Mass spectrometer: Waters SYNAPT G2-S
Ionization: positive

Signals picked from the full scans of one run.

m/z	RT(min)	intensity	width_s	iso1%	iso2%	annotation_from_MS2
453.207	2.77	5.3e3	17	-	-
267.120	2.83	2.3e4	17	-	-
249.110	2.83	1.3e4	17	-	-
230.079	2.83	9.3e3	29	-	-
239.126	2.83	7.7e3	29	-	-
307.115	2.83	5.7e3	22	-	-
388.232	2.83	4.9e3	32	-	-
344.207	2.91	2.0e5	17	16	-
397.110	2.91	4.3e4	17	19	4
221.079	2.91	2.7e4	17	-	-
383.130	2.91	2.3e4	37	20	-
137.060	2.91	1.2e4	17	-	-
163.076	2.91	1.1e4	17	-	-
333.098	2.97	3.6e5	13	-	-
279.132	2.97	2.3e5	13	-	-
257.150	2.97	1.7e5	13	-	-
399.126	2.97	3.6e4	17	18	-
240.123	2.97	2.0e4	17	-	-
227.126	2.97	1.1e4	20	-	-
471.220	2.97	9.0e3	17	-	-
197.082	2.97	6.8e3	17	-	-
167.072	2.97	6.6e3	17	-	-
262.105	2.97	4.8e3	22	-	-
281.137	2.97	3.9e3	17	-	-
316.212	3.05	5.3e4	16	-	-
265.105	3.05	2.6e4	16	-	-
451.193	3.05	1.8e4	16	-	-
209.080	3.05	1.8e4	12	-	-
123.081	3.05	1.5e4	16	-	-
151.076	3.05	1.2e4	20	-	-
217.159	3.05	1.0e4	24	-	-
120.081	3.05	6.8e3	16	-	-
223.094	3.11	2.6e4	20	12	-
225.110	3.11	2.2e4	17	-	-
291.131	3.11	1.7e4	17	16	-
241.105	3.11	1.5e4	34	-	-
207.100	3.11	1.2e4	29	12	-
381.115	3.11	7.9e3	20	-	-
269.149	3.11	7.8e3	17	-	-
189.091	3.11	5.7e3	17	-	-
469.168	3.11	5.1e3	20	-	-
399.163	3.11	5.0e3	34	-	-
161.096	3.11	4.4e3	17	-	-
405.115	3.11	4.2e3	25	-	-
321.149	3.17	3.6e4	20	-	-
187.112	3.17	8.5e3	12	-	-
449.177	3.17	6.0e3	20	-	-
387.162	3.25	1.2e5	13	15	-
311.148	3.25	4.2e4	17	13	-
293.137	3.25	2.7e4	17	16	-
346.222	3.25	2.4e4	21	-	-
463.157	3.25	2.3e4	17	-	-
247.132	3.25	1.4e4	17	-	-
309.130	3.25	1.3e4	25	19	-
229.121	3.25	1.1e4	17	-	-
253.105	3.25	9.3e3	17	-	-
275.127	3.25	9.2e3	20	-	-
188.071	3.25	7.6e3	20	-	-
427.157	3.25	7.2e3	29	-	-
201.127	3.25	7.1e3	17	-	-
409.144	3.25	6.2e3	24	-	-
130.066	3.25	5.9e3	17	-	-
159.117	3.25	5.1e3	17	-	-
407.130	3.25	4.7e3	29	25	-
219.138	3.25	4.3e3	17	-	-
265.143	3.25	4.3e3	20	-	-
177.055	3.25	4.3e3	25	-	-
231.138	3.25	4.0e3	20	-	-
272.185	3.31	1.5e5	17	-	-
345.152	3.31	8.2e4	20	-	-
330.227	3.31	7.0e4	20	17	-
304.211	3.31	4.8e4	20	-	-
483.146	3.31	3.2e4	24	-	-
213.112	3.31	1.5e4	28	-	-
287.146	3.31	1.0e4	25	-	-
473.198	3.31	7.1e3	24	-	-
374.253	3.31	5.7e3	17	-	-
284.185	3.39	2.2e4	17	14	-
203.070	3.39	8.9e3	20	-	-
396.167	3.39	6.1e3	20	-	-
269.136	3.39	5.9e3	17	-	-
305.185	3.39	5.6e3	17	-	-
239.125	3.39	4.6e3	20	-	-
221.078	3.45	2.4e4	17	-	-
181.086	3.45	1.8e4	28	-	-
135.081	3.45	9.2e3	17	-	-
429.184	3.45	6.2e3	28	-	-
469.176	3.45	4.7e3	20	20	-
371.167	3.45	3.9e3	17	-	-
225.109	3.53	8.2e4	15	-	-
462.232	3.53	3.3e4	20	23	-
411.198	3.53	7.0e3	15	-	-
330.136	3.53	5.9e3	15	-	-
309.167	3.53	4.1e3	20	-	-
170.060	3.58	8.2e5	12	-	-
332.242	3.58	6.4e4	17	16	-
267.120	3.58	6.0e4	17	11	-
385.146	3.58	4.0e4	17	15	-
115.055	3.58	3.1e4	17	-	-
209.116	3.58	9.7e3	17	10	-
191.107	3.58	8.4e3	17	-	-
443.151	3.58	4.5e3	24	-	-
191.143	3.64	8.2e3	17	-	-
316.211	3.64	8.0e3	25	-	-
133.101	3.64	7.3e3	15	-	-
231.136	3.64	6.8e3	24	-	-
255.120	3.64	6.4e3	15	-	-
317.076	3.64	4.7e3	12	-	-
304.158	3.64	4.4e3	12	-	-
137.096	3.64	3.9e3	15	-	-
471.217	3.64	3.9e3	15	-	-
483.146	3.72	4.9e4	17	19	-
302.196	3.72	4.0e4	13	16	-
328.211	3.72	2.4e4	17	22	-
344.242	3.72	2.4e4	20	-	-
130.065	3.72	1.9e4	17	-	-	C9H8N+
207.101	3.72	1.2e4	17	-	-
358.222	3.72	8.7e3	21	-	-
555.144	3.72	7.1e3	17	-	-
307.115	3.72	7.1e3	17	-	-
497.125	3.72	6.2e3	17	-	-
577.126	3.72	5.0e3	25	-	-
401.140	3.72	3.9e3	17	-	-
383.130	3.78	9.3e4	17	16	-
372.237	3.78	3.6e4	17	-	-
131.049	3.78	3.4e4	12	-	-	C9H7O+
103.055	3.78	2.2e4	12	-	-
481.130	3.78	2.0e4	12	-	-
387.161	3.78	9.2e3	17	-	-
165.055	3.78	8.1e3	13	-	-
223.096	3.78	7.6e3	17	-	-
295.187	3.78	6.7e3	17	-	-
313.162	3.78	6.7e3	20	-	-
473.198	3.78	6.2e3	17	-	-
167.107	3.78	5.0e3	17	-	-
274.201	3.78	4.9e3	28	-	-
269.135	3.78	3.9e3	25	-	-
387.079	3.86	2.5e4	20	-	-
233.117	3.86	1.1e4	17	-	-
251.126	3.86	9.4e3	17	16	-
287.066	3.86	9.1e3	20	-	-
241.072	3.86	6.7e3	12	-	-
137.060	3.86	4.7e3	24	-	-
185.116	3.86	4.1e3	17	-	-
189.091	3.86	3.9e3	40	-	-
342.227	3.92	2.2e4	12	-	-
273.075	3.92	1.5e4	13	-	-
354.226	3.92	1.3e4	20	-	-
425.143	3.92	1.1e4	17	23	-
407.132	3.92	4.9e3	17	-	-
265.104	4.06	1.8e4	25	15	-
471.182	4.06	6.1e3	20	-	-
161.060	4.11	2.2e4	15	-	-
333.130	4.11	1.4e4	15	-	-
358.222	4.11	1.3e4	15	-	-
326.196	4.11	1.3e4	12	20	-
233.076	4.11	1.1e4	12	-	-
133.065	4.11	8.2e3	15	-	-
399.161	4.11	6.2e3	15	-	-
431.133	4.11	5.6e3	28	-	-
135.081	4.11	4.2e3	24	-	-
473.198	4.19	5.9e3	20	-	-
409.146	4.25	6.2e3	28	13	-
221.078	4.25	5.0e3	25	-	-
293.147	4.33	1.2e6	13	12	2
271.165	4.33	5.8e5	13	12	-
130.050	4.33	1.1e5	13	5	-
129.066	4.33	5.3e4	13	-	-
147.077	4.33	5.1e4	17	-	-
125.096	4.33	3.9e4	13	10	-
253.154	4.33	1.7e4	20	-	-
267.120	4.33	9.7e3	21	-	-
315.128	4.33	6.8e3	12	-	-
369.152	4.39	1.1e6	13	14	2	C16H26NaO8+
429.173	4.39	1.5e5	15	-	-	C18H30NaO10+
311.149	4.39	1.5e5	13	15	2	C16H23O6+
328.211	4.39	5.2e4	17	18	-
135.117	4.39	3.8e4	13	12	-
385.124	4.39	3.8e4	17	-	-
265.143	4.39	3.7e4	13	-	-
107.086	4.39	2.6e4	17	10	-
153.128	4.39	2.3e4	13	-	-
247.133	4.39	1.9e4	13	-	-
283.154	4.39	1.6e4	17	-	-
193.120	4.39	1.6e4	17	13	-
275.128	4.39	1.6e4	12	-	-
329.159	4.39	1.0e4	17	-	-
249.148	4.39	7.4e3	20	-	-
231.138	4.39	7.1e3	17	19	-
203.071	4.39	6.4e3	20	-	-
257.117	4.39	6.3e3	20	-	-
118.065	4.39	5.9e3	17	-	-
195.138	4.39	5.9e3	28	-	-
177.127	4.39	5.5e3	20	-	-
105.070	4.39	5.4e3	17	-	-
229.122	4.39	5.3e3	20	-	-
431.178	4.39	4.9e3	28	-	-
123.081	4.39	4.7e3	20	-	-
141.019	4.39	4.5e3	28	-	-
286.201	4.39	4.3e3	17	-	-
219.138	4.39	4.3e3	17	-	-
301.162	4.39	4.2e3	20	-	-
223.133	4.39	4.1e3	25	-	-
163.112	4.39	4.0e3	17	-	-
269.136	4.47	7.8e3	28	-	-
371.168	4.47	7.1e3	28	-	-
407.131	4.47	5.2e3	20	-	-
137.060	4.47	4.4e3	20	-	-
145.102	4.47	4.3e3	24	-	-
269.092	4.53	3.0e5	12	15	-
445.144	4.53	9.7e3	24	-	-
253.142	4.53	7.4e3	28	17	-
223.072	4.53	6.2e3	17	-	-
293.138	4.59	2.1e4	20	15	-
354.227	4.59	8.2e3	15	-	-
235.133	4.59	5.3e3	20	-	-
333.130	4.59	4.6e3	25	-	-
369.152	4.67	3.5e5	12	14	-
311.149	4.67	2.8e4	12	-	-	C16H23O6+
330.227	4.67	1.9e4	17	-	-
385.122	4.67	1.5e4	12	-	-
286.201	4.67	1.3e4	13	-	-
193.062	4.67	1.3e4	12	-	-
265.143	4.67	9.1e3	12	-	-
391.133	4.67	8.2e3	12	-	-
247.133	4.67	6.2e3	12	-	-
283.155	4.67	5.2e3	12	-	-
431.123	4.67	4.2e3	32	-	-
291.120	4.67	3.8e3	17	-	-
507.123	4.73	8.4e4	13	-	-
331.092	4.73	6.7e4	17	17	-
328.212	4.73	1.8e4	17	-	-
479.117	4.73	8.1e3	21	-	-	C22H23O12+
271.165	4.73	5.9e3	17	-	-
187.112	4.73	4.4e3	37	-	-
121.065	4.81	1.0e4	16	-	-
167.071	4.81	1.0e4	28	-	-
411.162	4.81	5.6e3	16	-	-
435.255	4.86	1.4e4	23	-	-
165.091	4.86	4.8e3	25	-	-
330.227	4.94	2.2e5	15	14	-
267.120	4.94	1.1e5	12	11	1
369.151	4.94	3.7e4	12	17	-
209.117	4.94	1.2e4	15	-	-
203.106	4.94	8.0e3	12	-	-
151.076	4.94	6.9e3	20	-	-
180.102	4.94	5.6e3	15	-	-
509.164	4.94	4.4e3	36	-	-
191.106	4.94	4.4e3	15	-	-
379.100	4.94	4.3e3	28	-	-
452.191	4.94	4.0e3	23	-	-
311.149	4.94	4.0e3	15	-	-
203.070	4.94	4.0e3	20	-	-
303.086	5.00	1.2e5	16	-	-
501.099	5.00	2.3e4	28	23	4
297.167	5.00	8.0e3	36	-	-
251.164	5.00	4.4e3	25	-	-
153.019	5.00	4.2e3	25	-	-
269.092	5.06	5.6e4	12	-	-	C15H13N2O3+
325.068	5.06	9.5e3	20	-	-
385.146	5.06	5.1e3	28	-	-
177.055	5.06	4.9e3	28	-	-
429.172	5.20	8.2e3	16	-	-
149.024	5.20	7.4e3	12	-	-
383.132	5.20	6.5e3	13	-	-
207.101	5.20	5.2e3	23	-	-
286.201	5.28	2.3e6	16	14	1
227.128	5.28	7.6e4	21	12	9
308.183	5.28	1.6e4	21	-	-
249.110	5.28	1.4e4	16	-	-
235.169	5.28	4.1e3	32	-	-
463.156	5.41	2.0e5	12	-	-	C21H28NaO10+
151.076	5.41	6.8e4	12	-	-
330.227	5.41	4.9e4	12	-	-
247.133	5.41	2.7e4	12	-	-	C15H19O3+
265.143	5.41	1.8e4	12	-	-
363.105	5.41	1.6e4	20	-	-
240.064	5.41	1.1e4	15	-	-
180.102	5.41	6.9e3	15	-	-
123.081	5.41	6.8e3	20	-	-
175.075	5.41	4.1e3	23	-	-
497.141	5.47	1.3e4	15	29	-
281.117	5.47	1.1e4	15	-	-	C18H17O3+
299.128	5.47	7.9e3	12	-	-
431.187	5.47	7.3e3	32	-	-
195.102	5.53	7.1e3	20	-	-
163.076	5.53	6.4e3	15	-	-
473.198	5.53	3.8e3	15	-	-
328.211	5.61	4.0e4	13	-	-
374.253	5.61	3.9e4	29	-	-
371.167	5.67	5.4e4	17	-	-
385.100	5.67	1.2e4	25	-	-
313.163	5.67	6.5e3	29	-	-
277.142	5.67	6.1e3	17	-	-
286.201	5.75	1.0e5	17	15	-
403.110	5.75	1.2e4	21	14	-
297.167	5.75	1.0e4	21	-	-
125.096	5.75	8.9e3	17	-	-
145.065	5.75	5.3e3	21	-	-
486.232	5.75	5.0e3	21	-	-
227.127	5.75	4.6e3	20	-	-
311.146	5.75	4.2e3	46	-	-
414.248	5.75	3.8e3	17	-	-
425.177	5.81	7.7e4	17	17	-
267.121	5.81	6.3e4	20	-	-
163.148	5.81	3.0e4	17	-	-
249.146	5.81	1.4e4	17	-	-
454.207	5.81	1.4e4	25	-	-
191.143	5.81	9.8e3	17	-	-
209.153	5.81	7.8e3	20	-	-
369.151	5.81	7.4e3	34	-	-
249.110	5.81	5.7e3	17	-	-
565.261	5.89	4.2e4	12	-	-
365.193	5.89	2.8e4	16	-	-
551.114	5.89	7.0e3	16	-	-
237.185	5.89	4.9e3	20	-	-
288.217	5.95	7.2e4	12	-	-
469.203	5.95	4.0e4	17	-	-
411.162	5.95	2.6e4	17	-	-
431.181	5.95	1.8e4	25	-	-
180.102	5.95	1.4e4	17	-	-
372.237	5.95	1.2e4	29	25	-
298.201	5.95	9.4e3	17	-	-
203.106	5.95	8.2e3	17	-	-
247.132	5.95	8.0e3	17	-	-
229.123	5.95	7.4e3	32	-	-
450.176	5.95	5.7e3	24	-	-
229.143	5.95	5.0e3	12	-	-
187.112	5.95	4.5e3	17	-	-
341.121	5.95	4.4e3	20	-	-
122.027	5.95	4.3e3	29	-	-
411.199	5.95	4.1e3	42	-	-
330.228	6.01	7.3e5	12	15	2
356.243	6.01	7.0e4	24	-	-
435.198	6.01	1.9e4	24	-	-
455.224	6.01	1.6e4	21	-	-
463.156	6.01	1.5e4	12	-	-
201.164	6.01	1.0e4	16	-	-
151.076	6.01	8.8e3	16	-	-
165.091	6.01	8.1e3	21	-	-
207.102	6.01	8.0e3	34	-	-
435.162	6.01	5.8e3	16	-	-
201.127	6.01	5.7e3	16	-	-
225.110	6.01	4.8e3	12	-	-
313.220	6.09	7.5e5	21	10	-
253.143	6.09	8.4e4	17	-	-
308.185	6.09	5.5e4	17	-	-
385.146	6.09	2.6e4	17	-	-
455.188	6.09	2.2e4	17	23	-
123.117	6.09	1.8e4	17	-	-
247.095	6.09	1.3e4	32	-	-	C14H15O4+
400.269	6.09	1.2e4	17	-	-
501.229	6.09	9.8e3	34	-	-
189.091	6.09	8.9e3	17	-	-
151.112	6.09	8.1e3	50	-	-
427.192	6.09	6.7e3	24	-	-
161.096	6.09	6.2e3	17	-	-
377.195	6.09	5.8e3	21	-	-
147.080	6.09	5.5e3	17	-	-
324.180	6.09	5.4e3	21	-	-
310.201	6.15	4.4e6	22	18	-
464.190	6.15	1.4e5	29	-	-	C23H30NO9+
251.128	6.15	1.2e5	17	14	-
413.177	6.15	6.7e4	17	-	-
402.284	6.15	6.3e4	17	-	-
145.065	6.15	2.8e4	17	-	-
271.205	6.15	1.6e4	29	-	-
121.102	6.15	1.5e4	26	-	-
131.086	6.15	1.3e4	17	-	-
217.159	6.15	9.5e3	17	-	-
315.134	6.15	9.2e3	29	-	-
105.070	6.15	8.0e3	22	-	-
115.055	6.15	7.1e3	17	-	-
255.210	6.15	7.0e3	22	-	-
273.109	6.15	5.2e3	21	-	-
144.102	6.15	5.0e3	33	-	-
475.246	6.23	2.9e5	26	-	-
457.204	6.23	1.0e5	13	18	-
301.218	6.23	5.5e4	17	-	-
297.167	6.23	2.4e4	17	-	-
291.120	6.23	1.6e4	17	-	-
149.097	6.23	1.6e4	26	-	-
223.169	6.23	1.4e4	17	-	-
507.257	6.23	1.3e4	12	-	-
332.187	6.23	1.0e4	21	-	-
205.159	6.23	9.2e3	13	-	-
489.247	6.23	8.6e3	33	-	-
283.206	6.23	8.0e3	24	-	-
253.195	6.23	7.2e3	21	-	-
409.146	6.23	6.3e3	22	-	-
159.117	6.23	5.2e3	79	-	-
221.154	6.23	4.9e3	67	-	-
187.148	6.23	4.7e3	42	-	-
239.164	6.23	3.8e3	54	-	-
274.144	6.29	8.3e4	29	-	-	C16H20NO3+
411.162	6.29	2.1e4	17	19	-
354.227	6.29	1.0e4	29	-	-
398.253	6.29	1.0e4	29	-	-
235.131	6.29	8.7e3	21	-	-
299.201	6.29	7.6e3	21	-	-
